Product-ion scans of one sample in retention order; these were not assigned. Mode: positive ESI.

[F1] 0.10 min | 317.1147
# m/z, I(rel)
317.114, 100.0
256.967, 61.3
300.255, 10.5
98.975, 9.9
136.928, 8.2
257.109, 7.1
256.992, 5.0
257.059, 4.8
282.204, 4.6
233.156, 4.5
197.090, 4.3
219.084, 4.2
300.277, 4.0
197.103, 3.9
214.957, 3.6
275.156, 3.3
218.018, 3.3
196.983, 3.2
300.238, 3.2
257.146, 3.2
282.253, 3.1
239.098, 3.1

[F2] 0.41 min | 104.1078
# m/z, I(rel)
104.108, 100.0
60.084, 78.8
58.068, 62.0
59.075, 6.4

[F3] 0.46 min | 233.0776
# m/z, I(rel)
233.079, 100.0
150.979, 10.1
113.952, 2.4
93.072, 2.2
216.145, 1.9
172.908, 1.7
216.103, 1.4
198.120, 1.4
172.919, 1.3
157.060, 1.2
136.943, 1.1
69.072, 1.1
215.119, 0.9
174.132, 0.9
159.086, 0.8
137.097, 0.8
121.029, 0.5

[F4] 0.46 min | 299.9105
# m/z, I(rel)
201.933, 100.0
299.911, 26.5
283.171, 16.8
283.257, 6.9
202.066, 6.7
283.268, 6.6
265.250, 5.7
247.167, 4.9
265.178, 4.6

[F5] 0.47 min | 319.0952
# m/z, I(rel)
138.938, 100.0
136.940, 77.5
220.943, 46.4
236.916, 27.2
218.943, 25.4
258.983, 21.6
220.901, 14.5
234.917, 13.0
168.949, 10.0
274.904, 9.9
198.954, 9.1
94.929, 6.4
122.925, 5.8

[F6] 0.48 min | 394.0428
# m/z, I(rel)
296.066, 100.0
295.931, 23.9
296.140, 19.1
294.926, 11.9
359.152, 11.6
136.940, 10.8
104.109, 10.3
377.126, 8.6
377.183, 8.6
295.876, 6.7
296.930, 6.2
236.985, 6.0
236.998, 5.9
334.230, 5.1
323.202, 5.0
377.221, 4.3
377.273, 4.3
137.942, 4.2
359.219, 4.2
335.137, 4.1

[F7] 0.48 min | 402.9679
# m/z, I(rel)
222.988, 100.0
136.941, 26.5
304.912, 22.3
304.991, 22.1
223.026, 20.0
138.941, 18.1
385.178, 17.2
176.868, 15.4
385.204, 15.1
218.943, 14.5
368.210, 14.1
119.051, 13.9
402.963, 13.1
152.106, 11.9
302.897, 11.4
385.078, 10.4
283.112, 10.1
305.103, 10.0
220.944, 8.5
305.055, 8.4
305.128, 7.8
343.045, 7.6

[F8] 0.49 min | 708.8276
# m/z, I(rel)
453.167, 100.0
425.137, 95.0
708.836, 22.7
316.919, 12.4
427.152, 12.0
610.864, 11.5
649.166, 11.4
430.875, 11.3
332.900, 11.2
136.938, 10.9
648.742, 9.9
611.023, 9.6
512.899, 8.8
649.185, 7.9
528.846, 7.1
452.850, 6.6
234.916, 6.5
425.172, 6.4
610.837, 5.7
316.894, 5.5
512.853, 5.3
512.872, 5.1

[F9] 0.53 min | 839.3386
# m/z, I(rel)
453.168, 100.0
425.137, 47.6
839.342, 15.7

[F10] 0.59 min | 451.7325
# m/z, I(rel)
354.078, 100.0
259.169, 28.5
235.147, 27.2
223.143, 26.5
195.117, 24.8
392.035, 23.4
375.134, 11.4

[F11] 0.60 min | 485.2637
# m/z, I(rel)
485.264, 100.0
71.063, 31.0

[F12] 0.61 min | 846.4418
# m/z, I(rel)
415.211, 100.0
432.237, 56.9
846.440, 24.2
119.086, 13.2
281.139, 10.6
135.081, 4.7

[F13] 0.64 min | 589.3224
# m/z, I(rel)
175.118, 100.0
589.320, 55.7
453.168, 7.6

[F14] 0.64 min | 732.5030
# m/z, I(rel)
318.300, 100.0
454.170, 14.1
732.498, 10.4
453.166, 9.0

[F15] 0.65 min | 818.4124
# m/z, I(rel)
415.211, 100.0
432.238, 63.9
818.409, 48.8
387.182, 25.8
404.205, 18.4
119.086, 8.7
281.137, 4.7

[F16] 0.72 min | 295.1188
# m/z, I(rel)
133.064, 100.0
295.119, 97.1
277.215, 59.0
278.181, 10.8
179.142, 10.6
105.069, 8.6
222.119, 7.6
107.087, 7.2
151.073, 7.0
165.017, 6.3
127.037, 5.2
161.096, 5.2
166.091, 4.7
151.112, 4.3
259.208, 4.3
253.153, 4.1

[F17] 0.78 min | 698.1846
# m/z, I(rel)
638.158, 100.0
698.180, 56.1
594.169, 16.1
521.142, 9.3
656.167, 5.8

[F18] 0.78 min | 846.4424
# m/z, I(rel)
415.212, 100.0
432.238, 32.7
846.442, 17.8
119.086, 9.3
281.139, 7.2

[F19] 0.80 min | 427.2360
# m/z, I(rel)
427.239, 100.0
59.063, 18.9
367.128, 2.0
230.243, 1.5
410.207, 1.2
409.261, 1.2
365.215, 0.9
410.298, 0.8
323.018, 0.8

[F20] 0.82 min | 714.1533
# m/z, I(rel)
654.130, 100.0
714.150, 75.5
610.141, 24.8
672.144, 8.3

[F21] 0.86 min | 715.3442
# m/z, I(rel)
437.194, 100.0
655.135, 35.5
715.346, 13.8
611.142, 7.8
301.142, 4.3

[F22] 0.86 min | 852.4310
# m/z, I(rel)
437.193, 100.0
438.197, 99.5

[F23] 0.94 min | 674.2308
# m/z, I(rel)
614.183, 100.0
616.177, 63.1
674.226, 19.4

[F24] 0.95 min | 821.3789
# m/z, I(rel)
437.194, 100.0
407.184, 98.0
821.383, 74.2
453.164, 22.9
423.157, 6.6
479.240, 4.7

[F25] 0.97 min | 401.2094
# m/z, I(rel)
401.209, 100.0
59.062, 54.0
88.114, 12.3
234.121, 7.0
133.065, 6.5
188.115, 5.7
233.117, 5.6
187.111, 4.7
89.115, 4.3
134.068, 4.2
119.087, 3.8
345.137, 3.3
338.194, 2.8
159.119, 2.7
384.185, 2.6
157.101, 2.5
120.090, 2.4

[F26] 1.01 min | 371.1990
# m/z, I(rel)
371.196, 100.0
59.062, 66.8
268.263, 39.8
315.133, 11.8
185.132, 10.7
354.293, 7.6
157.101, 7.1
221.154, 6.4
175.017, 4.4
159.115, 4.3
203.142, 4.0
275.283, 3.3
129.052, 2.9

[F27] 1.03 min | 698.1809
# m/z, I(rel)
638.157, 100.0
698.178, 58.3
594.168, 15.6
521.141, 10.0
656.170, 6.6

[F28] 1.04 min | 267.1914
# m/z, I(rel)
98.985, 100.0
211.111, 27.5
155.045, 24.2
184.182, 9.9
133.066, 5.1
207.176, 4.2

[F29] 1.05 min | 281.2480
# m/z, I(rel)
151.029, 100.0
150.026, 77.4
149.023, 55.6
207.090, 17.2
281.248, 15.8
206.092, 9.6
263.240, 4.3
121.028, 4.0

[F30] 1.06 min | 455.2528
# m/z, I(rel)
455.253, 100.0
59.063, 24.9
337.205, 1.7
395.185, 1.6
133.067, 1.1
119.087, 1.1

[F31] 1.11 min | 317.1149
# m/z, I(rel)
317.114, 100.0
282.251, 34.4
300.260, 19.0
256.967, 8.5
264.236, 6.4
246.227, 4.1
281.261, 4.0
299.257, 3.1
236.248, 2.9
142.132, 2.1
282.209, 2.0
257.142, 1.9
254.254, 1.9
257.111, 1.7
156.150, 1.5

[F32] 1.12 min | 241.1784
# m/z, I(rel)
98.976, 100.0
140.002, 56.2
180.977, 28.7
181.122, 27.7
159.031, 23.6
199.132, 23.3
158.997, 13.2
200.059, 13.0
181.030, 12.6
111.047, 9.0
125.061, 8.5
54.988, 6.6
223.129, 4.6
200.019, 4.3

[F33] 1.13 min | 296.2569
# m/z, I(rel)
149.023, 100.0
279.159, 26.8
205.085, 18.0
296.255, 15.3

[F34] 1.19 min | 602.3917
# m/z, I(rel)
544.340, 100.0
184.073, 33.5
602.393, 20.9

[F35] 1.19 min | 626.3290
# m/z, I(rel)
568.339, 100.0
184.073, 25.8
626.322, 4.6

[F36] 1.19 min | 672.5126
# m/z, I(rel)
274.273, 100.0
590.322, 36.5
614.185, 28.8
655.318, 20.7
531.246, 12.1
544.336, 11.7
184.075, 6.7
546.334, 6.5
615.204, 5.9
509.187, 5.6
543.199, 5.1
545.342, 4.7

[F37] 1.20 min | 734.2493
# m/z, I(rel)
616.177, 100.0
674.228, 23.8
734.247, 11.5

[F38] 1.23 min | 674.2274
# m/z, I(rel)
616.174, 100.0
614.179, 34.9
674.224, 30.5
557.161, 4.1

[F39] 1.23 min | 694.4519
# m/z, I(rel)
694.448, 100.0
520.338, 87.8
184.073, 23.3
568.338, 10.8
579.529, 3.6

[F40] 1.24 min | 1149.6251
# m/z, I(rel)
1149.628, 100.0
606.297, 11.7
582.294, 10.1
547.214, 0.9
1089.605, 0.9
566.328, 0.9
567.318, 0.8
1089.567, 0.8
547.232, 0.8
590.323, 0.7
523.217, 0.7
583.299, 0.6

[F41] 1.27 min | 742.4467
# m/z, I(rel)
568.338, 100.0
742.451, 78.4
184.073, 20.8

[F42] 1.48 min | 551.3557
# m/z, I(rel)
551.353, 100.0
301.144, 18.1
273.179, 5.7
413.327, 5.7
492.296, 3.2
323.205, 2.8
491.158, 2.6
516.348, 2.5
491.184, 2.2
425.204, 1.8
59.063, 1.3
323.186, 1.3
317.171, 1.3
363.313, 1.1
410.280, 0.9
329.168, 0.8
184.073, 0.8

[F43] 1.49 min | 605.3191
# m/z, I(rel)
605.323, 100.0
547.359, 74.8
184.074, 15.9
545.311, 13.4
317.180, 10.2
546.356, 9.6
185.077, 4.0
59.062, 3.8
377.131, 3.4

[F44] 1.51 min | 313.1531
# m/z, I(rel)
149.023, 100.0
91.055, 74.0
205.085, 30.6
239.069, 6.5
278.224, 4.5

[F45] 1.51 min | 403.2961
# m/z, I(rel)
403.300, 100.0
59.064, 58.0
329.159, 34.8
129.017, 30.7
185.081, 30.0
259.155, 21.4
217.036, 18.0
302.201, 17.6
213.070, 15.0
157.013, 13.7
139.002, 11.7
269.137, 11.1
343.198, 10.9
361.211, 10.4
111.008, 9.1
273.091, 7.7
344.275, 6.3
299.282, 5.8
321.219, 4.5
147.119, 4.1
86.030, 3.9
213.088, 3.7

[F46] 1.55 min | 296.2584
# m/z, I(rel)
149.023, 100.0
279.158, 23.0
205.085, 19.7
296.257, 5.5

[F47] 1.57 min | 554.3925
# m/z, I(rel)
496.339, 100.0
554.394, 14.1
184.073, 13.7
478.329, 8.5

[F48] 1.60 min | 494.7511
# m/z, I(rel)
464.259, 100.0
473.282, 98.9
431.177, 94.4
463.763, 83.9
478.327, 75.8
477.332, 75.7
375.179, 74.9
477.377, 37.9
118.925, 33.1
184.070, 32.3
435.196, 27.1
432.178, 27.0
431.207, 27.0
375.202, 25.2
143.160, 20.7
464.275, 18.7
441.320, 18.2
281.157, 10.9
477.255, 9.5
104.110, 8.8
59.062, 6.7
184.076, 5.9

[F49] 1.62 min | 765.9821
# m/z, I(rel)
518.322, 100.0
765.990, 23.5
459.247, 20.6
519.324, 10.9

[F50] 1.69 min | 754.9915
# m/z, I(rel)
754.989, 100.0
518.324, 92.4
496.340, 80.9
459.247, 16.6
519.322, 12.3
184.073, 10.2
522.355, 10.2
478.334, 9.6
497.345, 9.3
104.107, 8.3

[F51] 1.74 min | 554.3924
# m/z, I(rel)
496.340, 100.0
554.393, 14.3
184.073, 11.4
478.328, 7.8

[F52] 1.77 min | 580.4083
# m/z, I(rel)
522.356, 100.0
184.073, 13.6
504.346, 6.2

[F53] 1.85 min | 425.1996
# m/z, I(rel)
425.201, 100.0
408.337, 27.4
239.147, 13.4
305.217, 12.3
240.151, 10.2
133.086, 5.0
365.192, 4.7
89.061, 3.6
365.171, 3.3
365.236, 2.7
322.318, 2.7
365.272, 1.9
134.087, 1.9
383.193, 1.6
177.110, 1.1

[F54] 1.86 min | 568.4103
# m/z, I(rel)
510.356, 100.0
184.073, 31.0
568.404, 16.0

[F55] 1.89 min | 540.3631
# m/z, I(rel)
540.363, 100.0
482.357, 24.8
184.073, 7.7
479.196, 4.4
522.344, 3.8
104.108, 3.3
522.372, 2.9
282.283, 2.4
523.417, 1.1

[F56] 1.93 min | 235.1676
# m/z, I(rel)
235.167, 100.0
220.125, 32.3
179.108, 13.2
205.099, 11.6
190.071, 3.6
57.072, 3.2
218.117, 2.3
204.102, 1.5

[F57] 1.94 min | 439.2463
# m/z, I(rel)
319.194, 100.0
379.215, 19.5
439.251, 13.2

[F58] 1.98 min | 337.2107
# m/z, I(rel)
59.063, 100.0
337.212, 64.9
319.199, 17.2
320.286, 11.7
279.092, 4.8
151.100, 4.0

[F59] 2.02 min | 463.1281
# m/z, I(rel)
281.052, 100.0
223.064, 65.0
297.085, 48.9
371.104, 35.4
355.069, 34.0
207.033, 31.6
267.001, 12.6
149.044, 9.0
265.025, 7.8
341.022, 7.6
343.193, 7.4
429.093, 5.8
167.056, 5.6
445.110, 5.6
403.209, 5.2
301.140, 4.3

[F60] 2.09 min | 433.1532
# m/z, I(rel)
433.154, 100.0
377.090, 33.0
321.030, 14.0
244.996, 4.0
416.216, 4.0
279.114, 3.8
147.115, 3.5
223.050, 3.5
335.172, 3.1
271.202, 2.7
147.021, 2.6
373.206, 2.3
159.078, 1.8
318.193, 1.3

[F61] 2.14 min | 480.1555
# m/z, I(rel)
281.051, 100.0
223.063, 77.5
297.083, 61.0
463.131, 54.2
371.101, 43.7
207.032, 39.0
355.070, 33.8
480.160, 21.2
445.116, 17.6
266.999, 12.0
149.045, 9.8
339.291, 7.0
341.018, 6.0
429.089, 5.6
265.022, 4.7

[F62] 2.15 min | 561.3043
# m/z, I(rel)
561.313, 100.0
451.181, 15.7
244.995, 6.0
59.063, 5.6
478.328, 4.8
451.149, 4.7
501.062, 3.7
501.085, 3.7
283.111, 1.8
175.113, 1.5
73.077, 1.4
503.210, 1.2
281.053, 0.9

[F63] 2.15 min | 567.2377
# m/z, I(rel)
567.239, 100.0
59.063, 12.4
507.278, 1.9
550.361, 1.7
505.179, 1.1
419.166, 1.0
507.255, 0.6
485.107, 0.5
419.181, 0.5

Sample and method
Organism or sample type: Mus musculus
Genotype: knockout
Material: liver
Method: QTOF positive mode
Medium: high fat diet for 10 weeks
Title: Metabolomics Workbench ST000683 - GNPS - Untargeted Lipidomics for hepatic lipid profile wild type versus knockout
